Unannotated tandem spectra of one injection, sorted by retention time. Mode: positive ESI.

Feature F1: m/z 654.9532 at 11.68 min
[496.332,999]  [652.696,898]  [424.275,753]  [540.360,717]  [447.295,705]  [653.187,668]  [621.417,655]  [651.444,634]  [526.342,618]  [438.293,609]  [482.312,609]  [453.298,583]  [525.352,579]  [653.427,572]  [175.139,570]  [467.308,567]  [460.301,562]  [490.312,560]  [555.379,556]  [433.280,554]  [226.958,549]  [409.272,547]  [351.225,544]  [576.379,542]  [554.379,539]  [496.838,526]  [99.087,523]  [157.129,523]  [476.305,519]  [431.283,517]  [380.250,512]  [117.097,505]  [511.337,505]  [468.306,487]  [563.384,485]

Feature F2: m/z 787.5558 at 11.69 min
[175.138,999]  [117.097,899]  [447.292,852]  [740.508,759]  [446.287,742]  [438.290,738]  [467.313,736]  [621.421,734]  [475.310,704]  [99.088,699]  [679.460,697]  [737.505,692]  [504.333,652]  [533.351,647]  [562.370,643]  [389.254,623]  [505.336,621]  [157.128,615]  [417.267,599]  [87.052,592]  [525.355,554]  [388.249,551]  [740.176,528]  [784.202,527]  [784.538,501]  [233.180,498]  [409.267,494]  [504.834,490]  [563.378,484]  [753.500,478]  [554.378,475]  [591.395,475]  [496.332,463]  [533.852,454]  [695.452,438]  [405.249,437]

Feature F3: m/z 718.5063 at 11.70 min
[447.295,999]  [438.291,892]  [117.097,818]  [505.336,812]  [467.312,810]  [496.333,756]  [621.419,743]  [679.463,741]  [409.271,723]  [563.378,706]  [175.138,654]  [389.253,634]  [525.355,629]  [380.250,544]  [554.374,420]  [186.129,367]  [157.128,346]  [714.977,345]  [496.834,318]  [438.793,317]  [467.813,316]  [99.087,301]  [331.212,288]  [313.203,278]  [233.180,277]  [583.397,273]  [371.245,270]  [351.230,268]  [115.082,256]  [525.859,255]  [157.110,242]  [409.772,232]  [506.339,228]  [715.227,220]  [680.466,218]  [554.877,203]

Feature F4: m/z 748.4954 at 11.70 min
[725.834,999]  [725.500,961]  [726.168,759]  [726.504,393]  [726.839,186]  [745.179,125]  [744.842,106]  [745.510,93]  [727.171,58]  [745.842,40]  [746.175,27]  [438.290,23]

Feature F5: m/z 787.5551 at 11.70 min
[117.097,999]  [175.139,790]  [446.287,741]  [447.295,727]  [475.309,707]  [621.421,704]  [438.290,699]  [504.330,671]  [496.332,651]  [740.512,628]  [505.335,598]  [679.459,571]  [157.127,568]  [737.501,551]  [533.350,544]  [99.088,542]  [233.178,519]  [467.311,517]  [525.356,517]  [417.268,512]  [591.391,502]  [562.876,491]  [186.130,454]  [388.247,452]  [563.378,443]  [115.081,402]  [753.498,394]  [533.852,390]  [389.254,388]  [409.271,388]  [431.284,385]  [695.452,383]  [637.419,381]  [740.171,370]  [405.251,368]  [380.247,355]

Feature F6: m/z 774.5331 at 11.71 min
[774.533,999]  [725.833,109]  [725.500,73]  [726.169,71]  [438.293,48]  [424.276,47]  [467.310,45]  [482.316,43]  [117.098,42]  [453.296,40]  [726.507,40]  [447.294,39]  [409.272,37]  [511.337,37]  [540.358,33]  [511.838,33]  [99.087,32]  [395.255,32]  [737.501,32]  [496.330,32]  [525.353,30]  [477.306,30]  [554.375,29]  [621.416,28]  [679.462,28]  [755.182,28]  [389.255,28]  [380.252,27]  [767.515,27]  [505.337,27]  [651.429,27]  [361.225,26]  [175.139,26]  [563.379,25]  [233.179,24]  [438.792,23]

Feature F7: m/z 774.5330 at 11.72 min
[774.533,999]  [725.502,86]  [725.833,81]  [453.297,58]  [726.169,53]  [467.314,48]  [117.098,46]  [511.339,46]  [424.276,44]  [438.291,43]  [482.317,42]  [737.506,41]  [496.333,39]  [395.254,39]  [447.295,37]  [540.358,35]  [679.461,35]  [419.264,35]  [409.270,35]  [767.514,34]  [175.138,34]  [569.380,32]  [563.379,32]  [389.255,31]  [525.351,31]  [709.482,30]  [511.840,30]  [726.504,29]  [99.087,29]  [621.420,28]  [598.402,28]  [380.251,26]  [651.429,25]  [593.387,25]  [505.339,24]  [482.819,22]

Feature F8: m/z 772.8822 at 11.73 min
[725.835,999]  [725.499,767]  [726.170,642]  [482.314,476]  [467.314,454]  [117.098,439]  [424.277,421]  [679.462,394]  [769.864,394]  [511.341,382]  [726.504,378]  [540.360,368]  [737.504,366]  [438.291,346]  [409.271,339]  [447.294,337]  [175.137,334]  [525.358,334]  [453.296,323]  [419.266,308]  [621.421,307]  [438.795,303]  [496.332,299]  [563.378,284]  [770.193,281]  [395.255,274]  [389.253,273]  [769.525,272]  [157.128,258]  [380.248,258]  [767.517,255]  [535.348,253]  [505.336,250]  [540.861,247]  [598.396,244]  [709.472,239]

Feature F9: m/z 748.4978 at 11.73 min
[725.834,999]  [725.500,896]  [726.168,674]  [726.503,354]  [745.178,201]  [726.839,164]  [744.842,157]  [745.515,123]  [745.846,63]  [727.173,38]  [746.183,33]

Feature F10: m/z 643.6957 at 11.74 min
[640.913,999]  [640.412,842]  [641.422,506]  [641.923,343]  [432.273,333]  [641.688,316]  [461.301,302]  [554.373,292]  [496.329,290]  [424.271,278]  [467.311,278]  [403.258,269]  [438.287,258]  [467.816,258]  [409.271,249]  [540.346,244]  [433.272,242]  [117.097,239]  [380.251,239]  [175.138,233]  [570.380,226]  [453.298,216]  [483.309,215]  [410.260,214]  [419.262,211]  [525.858,211]  [425.267,207]  [446.284,207]  [417.266,206]  [489.310,206]  [491.315,206]  [468.307,200]  [313.205,199]  [505.329,199]  [541.353,196]  [460.300,195]

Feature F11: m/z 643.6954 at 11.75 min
[640.417,999]  [640.910,638]  [641.423,582]  [438.288,479]  [641.928,467]  [496.333,401]  [569.376,399]  [460.303,397]  [489.331,384]  [525.355,380]  [641.681,368]  [431.281,364]  [468.305,350]  [548.362,348]  [540.358,342]  [117.096,323]  [446.288,317]  [417.269,315]  [518.343,308]  [555.368,296]  [432.273,272]  [482.320,268]  [395.257,263]  [454.293,263]  [612.410,259]  [115.082,253]  [570.375,244]  [496.836,241]  [133.091,239]  [157.125,239]  [554.381,238]  [467.316,234]  [89.067,230]  [547.361,228]  [403.253,227]

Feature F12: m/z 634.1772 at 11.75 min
[634.179,999]  [226.955,225]  [631.408,121]  [158.968,94]  [90.982,83]  [630.665,75]  [632.418,62]  [630.926,61]  [533.344,56]  [496.333,55]  [555.366,51]  [467.312,48]  [417.274,45]  [631.176,38]  [477.304,36]  [551.356,34]  [431.292,33]  [347.204,30]  [432.273,29]  [562.389,27]  [609.386,27]  [583.392,27]  [419.266,27]  [507.322,27]  [388.249,27]  [403.251,25]  [540.365,24]  [569.380,24]  [460.307,24]  [475.303,24]  [511.348,24]  [489.322,23]  [563.374,23]

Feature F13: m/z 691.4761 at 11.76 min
[689.212,999]  [689.461,687]  [688.965,493]  [689.716,341]  [689.963,216]  [117.097,202]  [584.384,148]  [563.376,138]  [380.247,120]  [671.452,118]  [526.347,115]  [233.180,110]  [505.332,109]  [468.309,108]  [656.435,108]  [606.391,107]  [525.855,106]  [681.445,103]  [599.395,103]  [467.315,100]  [677.957,99]  [525.349,97]  [688.704,95]  [504.336,94]  [577.377,93]  [496.323,93]  [583.898,93]  [409.265,92]  [157.128,92]  [175.139,91]  [554.377,91]  [482.317,90]

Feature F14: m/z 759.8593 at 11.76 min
[759.858,999]  [740.512,190]  [740.173,156]  [740.843,131]  [489.326,75]  [741.177,65]  [467.313,64]  [117.097,55]  [157.128,54]  [737.503,53]  [409.270,52]  [563.377,51]  [460.303,51]  [389.253,50]  [402.260,48]  [438.294,47]  [505.335,47]  [447.296,43]  [431.286,43]  [756.500,42]  [380.251,41]  [547.371,40]  [621.422,40]  [756.191,40]  [496.331,39]  [518.348,38]  [679.463,36]  [409.772,36]  [723.486,35]  [175.138,35]  [525.353,35]  [375.238,35]  [491.320,34]  [313.205,33]  [467.818,32]  [757.005,32]

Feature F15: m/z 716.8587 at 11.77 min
[714.730,999]  [714.982,999]  [714.479,817]  [715.230,630]  [438.291,577]  [447.294,550]  [496.333,477]  [505.338,446]  [409.271,445]  [117.097,436]  [467.311,429]  [175.138,404]  [389.256,385]  [380.253,351]  [621.422,350]  [563.380,338]  [525.357,330]  [679.461,282]  [438.797,253]  [233.179,238]  [554.375,236]  [467.815,210]  [583.393,210]  [115.082,209]  [99.087,205]  [525.856,194]  [409.775,190]  [157.110,185]  [496.835,182]  [157.126,158]  [215.150,156]  [554.874,155]  [713.992,153]  [186.130,150]  [371.243,147]  [313.202,146]

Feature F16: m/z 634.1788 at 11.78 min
[634.179,999]  [226.957,136]  [158.970,84]  [631.403,73]  [90.984,47]  [569.377,34]  [467.312,31]  [489.320,30]  [632.412,30]  [447.295,30]  [433.283,29]  [345.214,28]  [395.255,27]  [87.051,27]  [496.334,27]  [518.348,26]  [482.322,25]  [525.349,25]  [548.356,24]  [554.379,24]  [409.266,24]  [504.838,23]  [540.363,23]  [453.303,23]  [432.272,23]  [497.331,22]  [117.098,22]  [526.340,22]  [439.291,22]  [431.281,21]  [630.674,20]  [631.173,19]

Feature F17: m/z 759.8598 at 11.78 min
[759.858,999]  [740.177,106]  [740.512,95]  [740.846,91]  [447.295,60]  [518.349,57]  [438.292,56]  [460.306,54]  [496.340,53]  [431.286,50]  [117.097,48]  [489.326,45]  [505.339,44]  [467.315,43]  [547.369,43]  [409.272,41]  [679.463,40]  [525.361,39]  [389.252,38]  [737.504,38]  [233.180,36]  [547.873,33]  [175.139,33]  [554.375,33]  [741.170,33]  [460.807,32]  [402.263,31]  [621.424,31]  [438.797,29]  [375.240,28]  [99.086,28]  [186.130,27]  [433.284,27]  [576.389,27]  [607.407,27]  [496.837,26]

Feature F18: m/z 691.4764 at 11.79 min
[689.459,999]  [689.211,882]  [688.962,572]  [117.097,447]  [689.714,334]  [691.470,288]  [175.139,265]  [99.086,195]  [689.974,192]  [577.379,191]  [504.325,190]  [584.385,184]  [497.323,180]  [446.290,179]  [475.310,176]  [525.349,173]  [679.455,163]  [226.958,159]  [612.409,157]  [656.451,155]  [409.271,152]  [491.314,152]  [670.956,152]  [438.289,150]  [505.323,150]  [627.417,150]  [87.050,147]  [548.362,143]  [519.340,140]  [453.799,136]  [461.294,135]  [563.371,135]

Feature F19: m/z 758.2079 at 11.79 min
[755.188,999]  [755.523,775]  [740.511,566]  [754.854,533]  [740.176,499]  [117.098,340]  [755.855,316]  [447.298,310]  [491.322,294]  [496.333,284]  [467.312,283]  [460.308,276]  [175.139,276]  [438.290,276]  [409.271,265]  [518.348,264]  [679.462,253]  [740.846,250]  [489.323,241]  [756.501,239]  [380.251,238]  [505.339,232]  [525.351,228]  [723.488,227]  [460.805,216]  [737.505,216]  [433.277,210]  [389.256,205]  [665.454,204]  [756.187,197]  [402.258,195]  [431.282,192]  [186.131,190]  [607.406,189]  [547.369,181]  [380.752,180]

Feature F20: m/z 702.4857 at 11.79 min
[226.957,999]  [699.968,576]  [438.292,571]  [117.097,555]  [681.955,498]  [702.479,484]  [700.720,438]  [700.469,425]  [698.961,410]  [447.291,390]  [409.269,376]  [700.222,376]  [525.355,374]  [505.331,365]  [496.333,336]  [87.052,335]  [99.088,323]  [409.775,319]  [679.459,316]  [555.369,310]  [699.468,310]  [389.258,307]  [518.345,298]  [563.376,295]  [461.301,294]  [115.080,292]  [175.137,288]  [467.307,273]  [554.380,272]  [670.437,254]  [598.404,250]

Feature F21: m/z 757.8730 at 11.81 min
[755.188,999]  [467.313,768]  [754.852,723]  [117.097,635]  [755.524,630]  [409.272,568]  [460.305,497]  [431.285,483]  [496.331,466]  [447.294,458]  [525.354,454]  [489.323,450]  [723.490,445]  [438.295,429]  [740.177,429]  [380.252,427]  [737.505,419]  [740.512,414]  [389.256,413]  [621.422,399]  [518.349,379]  [175.139,373]  [547.368,369]  [755.855,360]  [402.264,342]  [505.337,337]  [679.463,328]  [563.380,328]  [433.278,327]  [99.087,314]  [373.243,308]  [576.392,304]  [491.323,297]  [518.854,294]  [665.452,289]  [607.404,288]

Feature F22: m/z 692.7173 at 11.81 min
[692.718,999]  [689.461,153]  [689.216,130]  [689.712,80]  [555.368,71]  [410.263,69]  [525.353,64]  [613.408,56]  [417.267,56]  [548.357,55]  [99.088,52]  [497.322,52]  [475.313,50]  [117.098,49]  [175.139,46]  [438.289,46]  [569.385,46]  [690.468,46]  [468.303,44]  [591.392,44]  [583.398,42]  [678.210,42]  [504.330,41]  [526.348,41]  [432.275,41]  [475.811,41]  [612.424,41]  [157.109,41]  [424.276,41]  [554.372,40]  [389.246,40]  [679.463,39]  [562.374,38]  [584.385,38]

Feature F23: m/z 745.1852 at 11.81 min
[745.184,999]  [725.838,691]  [725.501,671]  [726.171,498]  [726.505,202]  [741.515,125]  [409.273,93]  [438.292,88]  [467.315,78]  [737.505,75]  [447.295,72]  [726.838,69]  [525.354,64]  [496.331,63]  [554.376,56]  [621.421,55]  [438.793,55]  [563.380,54]  [467.818,54]  [505.337,53]  [175.139,53]  [741.850,52]  [679.462,52]  [389.254,51]  [380.249,49]  [496.835,48]  [117.098,48]  [743.259,48]  [371.246,41]  [409.773,41]  [583.400,41]  [525.855,38]  [157.130,37]  [741.186,37]  [87.052,37]  [157.111,35]

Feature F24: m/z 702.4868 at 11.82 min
[226.956,999]  [698.955,512]  [699.459,502]  [702.482,500]  [467.312,442]  [700.218,370]  [699.963,358]  [505.334,319]  [682.220,312]  [117.098,301]  [496.337,295]  [157.131,285]  [562.381,281]  [409.274,274]  [447.296,273]  [525.358,270]  [681.715,263]  [682.467,263]  [158.971,262]  [681.961,259]  [679.462,253]  [438.291,252]  [175.137,247]  [99.089,246]  [606.403,244]  [554.364,232]  [700.470,231]  [518.350,227]  [526.344,218]  [621.417,217]  [389.252,202]  [461.298,202]

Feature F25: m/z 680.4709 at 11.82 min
[678.207,999]  [678.456,880]  [677.953,633]  [677.416,540]  [678.706,343]  [677.465,180]  [678.959,176]  [677.713,164]  [388.249,119]  [117.097,102]  [439.284,99]  [424.277,97]  [584.387,96]  [475.311,94]  [676.963,94]  [504.334,93]  [446.287,91]  [540.362,91]  [613.411,90]  [175.139,88]  [468.306,88]  [410.262,86]  [497.328,83]  [511.342,82]  [677.216,81]  [467.304,80]

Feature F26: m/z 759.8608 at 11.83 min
[759.860,999]  [431.286,57]  [496.335,50]  [438.291,49]  [489.325,47]  [460.308,46]  [409.270,46]  [117.097,46]  [467.314,41]  [740.178,41]  [505.340,41]  [447.298,41]  [389.256,40]  [518.348,40]  [737.508,36]  [402.265,34]  [621.421,34]  [723.491,33]  [740.516,33]  [547.369,32]  [563.381,32]  [491.322,31]  [679.466,31]  [525.354,30]  [433.281,30]  [554.380,30]  [175.139,26]  [373.243,26]  [665.450,26]  [549.366,26]  [525.859,25]  [157.129,24]  [99.087,24]  [380.247,24]  [496.839,24]  [467.816,23]

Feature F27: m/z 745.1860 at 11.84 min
[745.184,999]  [725.838,370]  [725.503,328]  [726.171,224]  [726.505,116]  [438.293,106]  [496.337,94]  [409.271,74]  [467.313,71]  [737.505,66]  [621.418,62]  [389.256,60]  [447.297,58]  [554.376,57]  [563.381,55]  [679.461,52]  [380.251,52]  [505.340,50]  [741.515,49]  [117.097,48]  [186.130,47]  [525.354,45]  [175.139,44]  [467.815,44]  [726.842,41]  [409.774,40]  [525.857,40]  [438.793,36]  [583.399,34]  [233.181,33]  [496.837,32]  [351.227,31]  [738.507,30]  [554.883,30]  [612.416,26]  [215.150,26]

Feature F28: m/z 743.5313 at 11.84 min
[740.513,999]  [740.179,673]  [740.847,561]  [725.838,322]  [741.185,308]  [725.501,296]  [726.172,178]  [741.516,142]  [467.314,107]  [496.335,87]  [409.273,83]  [447.297,80]  [737.507,79]  [438.290,77]  [525.357,72]  [117.098,71]  [679.464,68]  [389.254,62]  [380.251,59]  [621.421,58]  [554.378,56]  [505.338,54]  [175.138,53]  [563.380,52]  [438.793,50]  [467.813,48]  [186.130,47]  [496.839,45]  [583.398,45]  [726.500,45]  [741.850,43]  [351.230,41]  [738.505,40]  [554.876,39]  [680.467,39]  [525.854,37]

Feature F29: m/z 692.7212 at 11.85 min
[692.718,999]  [689.454,67]  [117.098,65]  [133.092,63]  [438.292,61]  [525.352,55]  [689.218,55]  [554.375,50]  [439.286,47]  [447.291,47]  [467.314,47]  [497.328,44]  [591.399,43]  [177.120,41]  [690.458,41]  [547.371,39]  [233.181,38]  [613.412,38]  [562.371,37]  [226.957,36]  [388.247,36]  [89.067,36]  [584.383,36]  [540.357,35]  [460.300,35]  [613.913,35]  [504.338,35]  [453.795,35]  [186.129,34]  [533.349,34]  [432.282,33]  [175.140,33]  [468.304,33]  [431.279,33]

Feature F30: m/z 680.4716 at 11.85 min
[678.205,999]  [677.413,860]  [678.452,825]  [677.959,717]  [678.958,340]  [117.097,328]  [678.715,285]  [446.289,272]  [666.951,214]  [453.300,207]  [504.327,182]  [620.411,181]  [554.375,175]  [389.252,168]  [133.092,163]  [496.335,163]  [497.335,159]  [417.271,157]  [613.413,148]  [591.392,148]  [628.417,147]  [468.302,146]  [680.471,144]  [563.367,143]  [555.865,138]  [403.255,137]  [461.297,136]  [175.138,136]  [438.288,136]  [447.299,135]  [396.248,134]  [425.270,133]  [569.378,133]  [591.900,132]  [151.091,131]

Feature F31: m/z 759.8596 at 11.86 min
[759.861,999]  [438.294,54]  [460.306,51]  [489.327,48]  [409.273,45]  [467.313,44]  [496.337,38]  [117.098,38]  [431.285,37]  [518.349,35]  [402.263,35]  [737.505,34]  [433.280,33]  [505.338,32]  [447.296,31]  [525.357,31]  [438.793,30]  [621.426,29]  [467.816,29]  [679.460,28]  [99.088,28]  [547.367,27]  [665.446,26]  [563.381,26]  [607.408,25]  [723.487,25]  [175.139,25]  [518.850,24]  [380.252,24]  [549.364,22]  [389.255,22]  [547.871,22]  [489.830,22]  [375.240,21]  [554.374,21]  [576.390,21]

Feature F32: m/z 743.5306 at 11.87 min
[740.512,999]  [740.180,679]  [740.848,651]  [725.503,384]  [725.837,338]  [741.183,302]  [438.292,235]  [496.335,224]  [447.297,218]  [737.505,218]  [409.271,215]  [467.313,206]  [525.355,202]  [505.341,189]  [679.465,184]  [563.379,164]  [621.425,163]  [117.098,159]  [467.817,155]  [726.170,152]  [389.256,151]  [380.250,145]  [175.139,131]  [554.375,122]  [438.795,121]  [496.837,118]  [525.859,108]  [741.512,107]  [351.231,104]  [740.246,98]  [186.130,95]  [313.203,95]  [583.398,86]  [233.181,86]  [680.465,81]  [739.999,75]

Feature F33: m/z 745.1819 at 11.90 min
[745.182,999]  [438.290,85]  [467.311,80]  [496.333,73]  [725.835,72]  [725.502,71]  [409.269,69]  [737.502,62]  [447.295,57]  [505.335,56]  [679.463,56]  [621.420,54]  [525.353,53]  [380.249,53]  [496.834,52]  [563.377,47]  [389.253,45]  [554.373,45]  [467.813,42]  [438.792,38]  [726.167,38]  [117.097,37]  [175.139,37]  [525.857,33]  [409.773,30]  [186.129,30]  [351.230,29]  [583.395,28]  [157.128,25]  [726.502,24]  [738.507,24]  [371.244,24]  [313.200,23]  [680.464,23]  [554.877,23]  [233.178,22]

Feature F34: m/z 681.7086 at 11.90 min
[681.708,999]  [678.459,68]  [678.200,54]  [678.413,53]  [519.341,45]  [679.452,45]  [417.265,42]  [467.310,42]  [424.277,40]  [555.373,38]  [505.333,38]  [453.300,38]  [157.128,36]  [678.704,36]  [504.327,34]  [395.256,34]  [496.328,34]  [533.360,33]  [175.139,33]  [133.092,32]  [540.361,32]  [635.416,32]  [461.291,32]  [483.310,32]  [613.410,32]  [117.097,31]  [99.086,31]  [446.289,30]  [475.811,30]  [440.271,29]  [460.308,29]  [388.247,29]  [621.412,29]  [570.378,28]  [554.371,28]  [606.400,28]

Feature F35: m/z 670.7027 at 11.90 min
[670.702,999]  [667.200,165]  [667.450,163]  [667.705,79]  [497.321,76]  [667.954,68]  [540.359,58]  [667.790,55]  [656.446,50]  [133.092,45]  [555.365,44]  [504.336,44]  [117.096,42]  [511.338,40]  [555.865,39]  [439.280,37]  [388.243,36]  [651.442,36]  [417.267,34]  [519.334,34]  [468.302,34]  [496.323,33]  [475.308,32]  [431.281,32]  [453.295,32]  [668.446,32]  [656.189,32]  [424.276,31]  [518.346,31]  [668.202,31]  [432.270,31]  [186.129,30]  [366.233,30]  [446.287,30]  [533.355,30]

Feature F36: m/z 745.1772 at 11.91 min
[745.179,999]  [438.290,90]  [496.330,76]  [467.309,76]  [737.501,74]  [447.293,68]  [409.269,66]  [525.351,59]  [380.246,57]  [679.459,57]  [505.333,56]  [389.250,51]  [563.376,45]  [725.832,45]  [467.812,44]  [554.372,44]  [621.416,43]  [438.791,42]  [117.097,40]  [496.833,40]  [725.495,40]  [175.136,38]  [525.855,35]  [409.770,34]  [583.392,32]  [738.504,31]  [351.227,29]  [726.165,29]  [186.129,28]  [554.872,25]  [313.202,24]  [583.896,23]  [371.241,22]  [680.461,21]  [612.413,20]  [233.178,19]

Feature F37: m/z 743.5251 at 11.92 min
[740.503,999]  [467.310,940]  [438.289,814]  [496.329,738]  [447.293,725]  [737.500,676]  [409.268,672]  [679.457,649]  [525.353,627]  [563.375,580]  [621.416,577]  [505.336,541]  [554.370,522]  [740.840,517]  [389.252,510]  [117.096,503]  [380.248,486]  [740.174,482]  [467.811,473]  [725.832,454]  [725.497,454]  [740.244,422]  [438.791,383]  [175.137,356]  [496.833,353]  [409.771,342]  [554.874,316]  [525.852,299]  [680.462,290]  [233.179,289]  [738.502,284]  [741.174,266]  [612.413,254]  [186.128,252]  [313.201,245]  [157.127,235]

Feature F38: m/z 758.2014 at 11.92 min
[431.282,999]  [460.302,967]  [438.289,932]  [489.324,922]  [402.262,910]  [547.362,789]  [467.309,760]  [525.351,759]  [679.461,759]  [518.344,750]  [737.500,742]  [447.293,729]  [409.270,728]  [496.328,728]  [175.138,717]  [723.486,701]  [433.276,678]  [117.098,667]  [665.444,641]  [491.319,640]  [505.336,611]  [563.376,578]  [554.375,550]  [621.417,549]  [607.404,541]  [489.824,537]  [380.248,524]  [373.239,521]  [389.254,497]  [233.178,493]  [576.386,484]  [431.781,475]  [460.804,468]  [525.853,460]  [549.359,446]  [518.845,445]

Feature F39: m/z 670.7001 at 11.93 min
[670.699,999]  [667.442,106]  [667.196,92]  [667.699,66]  [475.310,58]  [468.304,49]  [562.380,47]  [424.275,45]  [175.138,41]  [548.357,41]  [410.258,41]  [511.334,41]  [133.091,36]  [395.251,36]  [453.295,34]  [226.955,34]  [380.244,34]  [613.409,32]  [439.282,32]  [635.413,31]  [667.786,30]  [461.295,30]  [525.341,30]  [497.324,30]  [667.950,30]  [157.126,30]  [540.350,29]  [87.050,29]  [504.335,29]  [591.391,29]  [526.347,29]  [482.314,28]  [446.288,28]  [438.287,28]  [417.261,28]  [555.358,27]

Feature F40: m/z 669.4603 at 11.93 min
[667.195,999]  [666.947,902]  [667.443,887]  [666.453,880]  [666.204,848]  [665.953,573]  [666.708,482]  [667.696,453]  [226.954,413]  [666.774,337]  [667.953,313]  [511.336,309]  [490.313,292]  [562.367,261]  [133.091,253]  [533.350,251]  [395.249,250]  [410.261,229]  [453.295,212]  [468.298,212]  [496.326,203]  [389.252,191]  [417.766,190]  [117.097,189]  [424.773,186]  [591.389,182]  [424.274,180]  [475.302,179]  [519.333,177]  [526.337,176]  [526.837,176]  [439.282,174]  [467.309,172]  [381.235,167]  [157.126,165]  [569.376,165]

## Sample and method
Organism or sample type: Mus musculus
MS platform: impact
Sample: time: day 14 post-infection; material: feces; method: LC-MS C18 positive ESI, maXis Impact; latitude and longitude as deposited: 32.84 N, 117.26 W; extract: 50% methanol; treatment: uninfected control; infection phase: post; health: healthy
Tags: Chagas, fecal, Trypanosoma cruzi
